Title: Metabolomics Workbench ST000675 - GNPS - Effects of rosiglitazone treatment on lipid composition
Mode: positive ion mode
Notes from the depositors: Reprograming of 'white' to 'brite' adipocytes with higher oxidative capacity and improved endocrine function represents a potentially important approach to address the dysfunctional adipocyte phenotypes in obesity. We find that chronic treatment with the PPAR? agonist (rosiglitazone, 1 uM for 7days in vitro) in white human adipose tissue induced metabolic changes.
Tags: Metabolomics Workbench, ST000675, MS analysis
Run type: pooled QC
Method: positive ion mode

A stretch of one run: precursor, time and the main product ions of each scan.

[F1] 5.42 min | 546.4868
55.0616 = 4
83.0901 = 7
100.1132 = 77
473.2990 = 4
546.4895 = 100

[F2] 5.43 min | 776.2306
149.0427 = 1
207.0303 = 2
221.0837 = 2
223.0631 = 6
266.9995 = 7
281.0503 = 17
297.0826 = 6
324.9775 = 1
326.9724 = 2
341.0204 = 15
355.0696 = 36
371.1016 = 35
389.1124 = 2
415.0331 = 3
429.0886 = 19
445.1200 = 18
503.1052 = 14
519.1407 = 6
593.4594 = 1
725.1667 = 2
741.1917 = 13
776.2301 = 100

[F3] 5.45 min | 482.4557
207.0329 = 4
252.2679 = 4
264.2763 = 65
282.2812 = 7
434.4388 = 6
447.3846 = 23
464.4478 = 100
465.3572 = 9
465.3862 = 6
465.4653 = 12

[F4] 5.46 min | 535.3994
135.1201 = 3
153.1314 = 7
155.0770 = 5
181.0856 = 4
207.1366 = 42
235.1329 = 13
253.1407 = 6
398.0559 = 10
535.3967 = 100

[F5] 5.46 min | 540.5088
59.0649 = 50
523.3879 = 25
540.5103 = 100

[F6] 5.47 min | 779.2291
267.0016 = 5
281.0531 = 5
282.0512 = 4
283.0482 = 4
341.0237 = 4
355.0714 = 9
356.0725 = 8
357.0681 = 10
358.0674 = 7
371.1059 = 7
372.1004 = 14
373.1022 = 13
374.1025 = 9
390.1053 = 4
430.0905 = 7
431.0839 = 6
448.1219 = 6
504.1144 = 4
506.1021 = 6
744.1773 = 11
744.2090 = 5
779.2281 = 100

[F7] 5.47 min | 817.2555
59.0638 = 9
179.1117 = 2
184.0711 = 2
219.1769 = 3
220.1816 = 1
339.2893 = 1
363.2935 = 1
730.5362 = 15
784.0210 = 1
800.5033 = 1
817.2537 = 100

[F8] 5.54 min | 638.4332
88.1133 = 19
335.1811 = 4
453.1285 = 7
509.1854 = 24
565.2457 = 18
621.3092 = 100
638.4305 = 85

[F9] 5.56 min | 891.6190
309.2801 = 4
588.3282 = 4
610.3221 = 16
611.3237 = 21
614.5287 = 12
806.5067 = 100
806.5634 = 5
829.4434 = 3
829.4890 = 22
829.5244 = 7
874.5359 = 4
883.0997 = 10
891.6230 = 69

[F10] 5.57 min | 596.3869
327.0774 = 8
383.1261 = 5
383.1401 = 16
383.1625 = 3
439.1964 = 40
439.2162 = 10
495.2433 = 12
495.2691 = 34
551.3269 = 85
596.3897 = 100

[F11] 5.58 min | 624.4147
74.1014 = 16
311.2684 = 5
327.2547 = 9
337.2631 = 14
351.2290 = 2
367.2532 = 10
589.4812 = 62
607.4319 = 10
607.4588 = 34
607.4980 = 16
624.4142 = 100

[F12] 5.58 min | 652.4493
101.1061 = 3
102.1287 = 69
283.2617 = 37
309.2758 = 5
310.2864 = 87
617.4966 = 7
617.5176 = 29
646.4597 = 7
652.4492 = 100

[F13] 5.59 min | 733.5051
184.0736 = 54
309.2835 = 100
592.4942 = 13

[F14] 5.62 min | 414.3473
59.0626 = 15
83.0858 = 8
88.1139 = 100
151.0740 = 33
302.1551 = 58
414.3473 = 97

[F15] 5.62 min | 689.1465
135.1129 = 4
309.2749 = 35
309.2846 = 65
375.2125 = 7
463.2598 = 8
547.4758 = 89
548.4518 = 6
548.4747 = 100
683.4788 = 37
689.1543 = 96

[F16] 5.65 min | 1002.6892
133.0891 = 1
177.1101 = 1
309.2784 = 19
353.3070 = 2
375.1989 = 1
520.4233 = 1
547.4089 = 1
652.4835 = 1
696.5250 = 1
917.5369 = 1
994.1771 = 10
994.6663 = 1
1002.6868 = 100

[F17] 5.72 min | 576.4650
105.0002 = 4
273.1900 = 7
345.2141 = 6
531.4083 = 100
559.4423 = 7
576.4673 = 38

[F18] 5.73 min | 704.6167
125.0002 = 4
184.0728 = 100
185.0761 = 28
686.5659 = 6

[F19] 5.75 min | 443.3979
59.0636 = 41
303.2992 = 9
367.3503 = 6
385.3409 = 100
443.4018 = 95

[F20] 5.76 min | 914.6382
133.0881 = 1
239.1503 = 1
309.2801 = 23
547.4105 = 1
666.4875 = 1
722.5566 = 2
856.5705 = 1
897.6379 = 1
906.1262 = 14
914.6414 = 100

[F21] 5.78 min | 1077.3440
542.4918 = 11
666.4801 = 26
667.4843 = 8
725.5560 = 100
726.5628 = 44
1077.3425 = 92

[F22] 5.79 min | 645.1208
89.0607 = 6
133.0843 = 6
247.2349 = 3
309.2797 = 100
415.2555 = 4
441.3658 = 5
639.4271 = 6
639.4625 = 10
645.1246 = 55

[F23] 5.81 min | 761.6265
184.0715 = 25
575.4858 = 4
575.4982 = 4
576.5067 = 54
703.5755 = 100
761.6210 = 10

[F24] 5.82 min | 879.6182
89.0613 = 1
133.0887 = 1
177.1115 = 1
283.1734 = 1
283.2631 = 15
309.2788 = 14
419.2299 = 1
520.5080 = 1
601.5155 = 1
602.5173 = 4
605.5526 = 1
819.4554 = 1
819.4977 = 1
844.6166 = 2
862.5802 = 1
862.6135 = 4
862.6454 = 1
871.1045 = 9
879.6218 = 100

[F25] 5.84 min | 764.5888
184.0736 = 17
577.5180 = 14
578.5197 = 18
579.5261 = 100
623.5059 = 14
706.5366 = 73

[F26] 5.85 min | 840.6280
184.0742 = 14
507.3359 = 3
605.4836 = 3
763.5703 = 4
780.4785 = 5
782.5695 = 100
805.6359 = 3

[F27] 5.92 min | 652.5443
335.2560 = 33
337.2744 = 6
339.2874 = 46
589.4917 = 8
599.4853 = 5
599.5017 = 14
599.5182 = 22
617.5116 = 100
652.5532 = 31

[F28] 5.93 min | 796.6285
184.0725 = 35
279.2273 = 22
297.2382 = 13
313.2769 = 11
467.3729 = 23
468.3849 = 13
483.3678 = 48
493.3774 = 9
505.3424 = 39
509.3864 = 10
523.3626 = 100
591.4984 = 71
611.5410 = 9
613.4050 = 10
743.5924 = 10
761.5605 = 18
761.5936 = 64
761.6261 = 15
764.4907 = 10
778.5798 = 10
779.5967 = 84
779.6354 = 14

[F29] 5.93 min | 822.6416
184.0727 = 59
227.1326 = 8
476.3127 = 6
491.3635 = 6
493.3889 = 24
503.3615 = 16
505.3506 = 7
509.3803 = 45
523.3578 = 43
523.3870 = 11
549.3795 = 9
549.4980 = 7
578.5176 = 12
615.4810 = 10
617.5156 = 57
627.5324 = 6
754.5445 = 5
769.5927 = 6
787.5453 = 5
787.6072 = 98
805.6099 = 100
819.9587 = 5

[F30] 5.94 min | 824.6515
184.0698 = 13
227.1253 = 7
293.2059 = 6
387.2907 = 7
479.3680 = 9
507.3717 = 20
509.3860 = 27
525.3475 = 8
533.3461 = 9
533.3796 = 14
575.4990 = 17
601.5099 = 41
601.5261 = 7
619.5375 = 7
625.5328 = 9
639.5187 = 17
753.6105 = 7
771.6024 = 34
789.5856 = 21
789.6212 = 60
807.6157 = 29
824.6422 = 100

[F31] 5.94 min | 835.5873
133.0857 = 3
184.0721 = 7
207.9994 = 3
283.2652 = 15
309.2804 = 14
441.3551 = 1
543.3628 = 1
562.3762 = 2
605.5325 = 3
605.5554 = 10
650.5197 = 5
690.4893 = 4
732.5524 = 4
733.5383 = 2
734.5616 = 8
800.5844 = 2
800.6186 = 5
827.0743 = 8
827.5804 = 2
835.5901 = 100

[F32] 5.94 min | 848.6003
184.0741 = 3
195.1226 = 1
309.2790 = 32
419.3117 = 3
463.3343 = 1
575.3638 = 2
575.5029 = 3
732.5439 = 1
733.5273 = 3
733.5618 = 9
788.5259 = 2
795.6123 = 3
813.6190 = 7
831.5738 = 5
831.6262 = 1
840.0865 = 11
840.1229 = 1
848.5989 = 100

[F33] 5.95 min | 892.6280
177.1128 = 1
309.2788 = 24
331.1819 = 1
353.2975 = 1
375.2143 = 1
476.3203 = 1
520.3484 = 1
601.5239 = 1
615.5444 = 1
788.5121 = 1
884.1167 = 10
884.1450 = 3
884.6248 = 2
889.8044 = 1
892.6243 = 100

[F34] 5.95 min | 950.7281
467.3720 = 4
587.4777 = 5
589.4755 = 3
603.4606 = 4
605.4761 = 5
625.4451 = 5
641.4411 = 5
659.4587 = 4
747.5745 = 4
775.5800 = 2
795.6003 = 3
797.6000 = 2
799.5983 = 2
811.6000 = 2
815.6259 = 2
879.6571 = 15
881.6946 = 6
897.6469 = 3
897.6887 = 9
915.6841 = 15
933.6840 = 4
950.7220 = 100

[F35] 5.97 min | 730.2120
184.0731 = 100
185.0750 = 6
544.4988 = 6
705.5726 = 4
705.5943 = 4
727.5575 = 6

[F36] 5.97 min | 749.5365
310.2896 = 5
311.2862 = 6
478.3016 = 5
577.5201 = 100

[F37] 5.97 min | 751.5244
476.2613 = 1
476.3108 = 10
478.3352 = 18
549.4762 = 7
568.5070 = 9
610.4995 = 1
623.4272 = 3
624.3978 = 3
638.2565 = 1
692.4806 = 13
692.5174 = 3
734.6046 = 1
751.5329 = 100

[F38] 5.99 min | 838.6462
493.3823 = 4
518.3264 = 3
547.3801 = 5
651.5430 = 5
652.5334 = 9
653.5502 = 100
785.6180 = 5
803.6511 = 6
821.5957 = 7

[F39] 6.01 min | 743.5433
184.0725 = 47
186.0771 = 3
549.4915 = 9
560.5015 = 3
571.4750 = 9
600.5103 = 9
602.5073 = 21
602.5342 = 3
684.4575 = 11
695.4713 = 13
732.5546 = 100
733.5543 = 10

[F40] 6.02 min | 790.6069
184.0737 = 16
603.5327 = 5
604.5353 = 8
605.5402 = 37
649.5179 = 4
732.5527 = 100

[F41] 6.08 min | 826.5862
133.0858 = 1
309.2788 = 36
627.5327 = 4
739.4564 = 7
782.5583 = 2
818.0710 = 17
818.5835 = 1
826.5876 = 100

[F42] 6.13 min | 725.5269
89.0622 = 1
133.0828 = 1
177.1049 = 2
283.2631 = 37
309.2584 = 3
309.2786 = 35
331.1737 = 9
717.0098 = 20
725.5251 = 100

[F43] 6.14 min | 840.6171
184.0735 = 12
654.5524 = 5
655.5551 = 20
782.5680 = 100
840.6223 = 26

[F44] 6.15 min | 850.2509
147.0637 = 1
207.0410 = 2
221.0880 = 2
223.0659 = 5
266.9911 = 4
267.0079 = 2
281.0515 = 8
297.0811 = 4
309.2798 = 3
341.0186 = 10
355.0704 = 37
371.1014 = 23
429.0863 = 10
445.1161 = 18
503.1058 = 5
519.1281 = 3
577.1218 = 6
780.5328 = 2
815.2053 = 17
815.2241 = 5
841.5816 = 2
850.2463 = 100

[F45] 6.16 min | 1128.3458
184.0750 = 11
185.0749 = 3
255.2321 = 4
309.2810 = 8
680.4902 = 8
681.4976 = 6
717.5920 = 100
718.5709 = 15
718.5977 = 27
739.4986 = 14
739.5710 = 51
740.5588 = 31
740.5898 = 28
758.5629 = 20
758.5889 = 13
759.5625 = 19
780.5519 = 76
781.5386 = 18
781.5703 = 4
808.5770 = 8
1110.7413 = 7
1128.3494 = 75

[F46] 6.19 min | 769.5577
184.0738 = 35
185.0750 = 5
283.2650 = 4
575.5141 = 3
586.4883 = 4
597.4863 = 12
600.4993 = 4
721.4791 = 16
758.5683 = 100
759.5720 = 6
760.5770 = 4

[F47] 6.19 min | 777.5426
478.3304 = 6
502.3257 = 6
575.4943 = 6
591.5394 = 12
592.5370 = 92
690.5195 = 3
759.5670 = 4
777.5416 = 100

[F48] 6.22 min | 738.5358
164.0097 = 6
309.2793 = 100
465.3247 = 6
575.5065 = 10
597.4869 = 26
679.4788 = 7
695.4577 = 11
695.4788 = 7
703.5638 = 6
721.5395 = 3
721.5636 = 4
730.0211 = 40

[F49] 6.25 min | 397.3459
95.0883 = 9
111.0739 = 10
121.1043 = 8
135.1195 = 6
161.1285 = 12
171.1171 = 3
379.3375 = 5
397.3428 = 100

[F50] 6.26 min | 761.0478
86.1016 = 3
133.0869 = 4
184.0743 = 62
185.0767 = 21
186.0763 = 9
199.0941 = 2
243.1257 = 2
309.2804 = 57
310.2835 = 11
353.3102 = 5
375.2049 = 3
411.3408 = 2
476.3042 = 2
575.4967 = 7
576.5088 = 4
683.4818 = 2
746.5414 = 2
752.0504 = 15
752.5370 = 24
753.0477 = 3
761.0522 = 100

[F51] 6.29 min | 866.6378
184.0742 = 11
808.5854 = 100
866.6377 = 30

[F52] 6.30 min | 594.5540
59.0662 = 15
262.2575 = 3
536.5034 = 3
594.5525 = 100

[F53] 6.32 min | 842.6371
184.0734 = 13
784.5823 = 100
842.6342 = 29

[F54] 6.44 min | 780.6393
184.0735 = 32
339.2880 = 11
465.3570 = 44
467.3759 = 79
471.3452 = 14
489.3574 = 100
573.4697 = 21
573.4986 = 56
579.5361 = 13
580.5541 = 31
591.4880 = 9
597.4863 = 18
617.5175 = 19
721.4556 = 79
721.5064 = 35
727.5462 = 13
727.5835 = 64
727.6049 = 22
737.4357 = 14
745.5994 = 94
763.5458 = 10
763.6154 = 43

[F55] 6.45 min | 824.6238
184.0745 = 18
227.1284 = 3
495.3996 = 3
507.3651 = 5
509.3799 = 10
523.3580 = 7
525.3704 = 3
601.5240 = 5
619.5431 = 7
747.5834 = 4
766.5752 = 98
771.6111 = 11
789.6249 = 15
807.6145 = 6
824.6346 = 100

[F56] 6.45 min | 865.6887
184.0734 = 7
468.3671 = 2
562.4693 = 2
578.5313 = 2
579.5034 = 1
579.5366 = 3
591.3755 = 1
605.5368 = 5
605.5652 = 1
630.4775 = 2
680.5807 = 6
734.5260 = 2
734.5733 = 30
736.5898 = 4
764.5282 = 4
805.4821 = 5
805.5175 = 4
809.5865 = 3
812.6293 = 4
830.6180 = 6
847.6945 = 5
865.6866 = 100

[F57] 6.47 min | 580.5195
263.2343 = 4
283.2280 = 61
337.2744 = 65
545.4574 = 100
563.4682 = 26
580.5253 = 92

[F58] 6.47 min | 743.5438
184.0737 = 100
185.0767 = 16
601.5181 = 6
602.5226 = 68

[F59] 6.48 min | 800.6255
184.0734 = 14
742.5728 = 100
800.6210 = 32

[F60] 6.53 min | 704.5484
184.0736 = 24
185.0790 = 1
283.2660 = 1
309.2853 = 1
563.5048 = 33
704.5551 = 100

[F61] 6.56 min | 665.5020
291.2774 = 4
309.2789 = 71
309.3094 = 9
310.2764 = 4
311.2897 = 5
353.3112 = 2
550.4882 = 4
665.5038 = 100

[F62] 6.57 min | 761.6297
86.0991 = 4
125.0010 = 9
184.0733 = 100
185.0761 = 43
759.1497 = 9

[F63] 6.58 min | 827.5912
184.0714 = 24
309.2746 = 3
311.3031 = 25
375.2045 = 8
527.3618 = 9
761.5902 = 100
767.4608 = 14
767.6094 = 14
768.5813 = 23
769.5865 = 97
769.6310 = 9
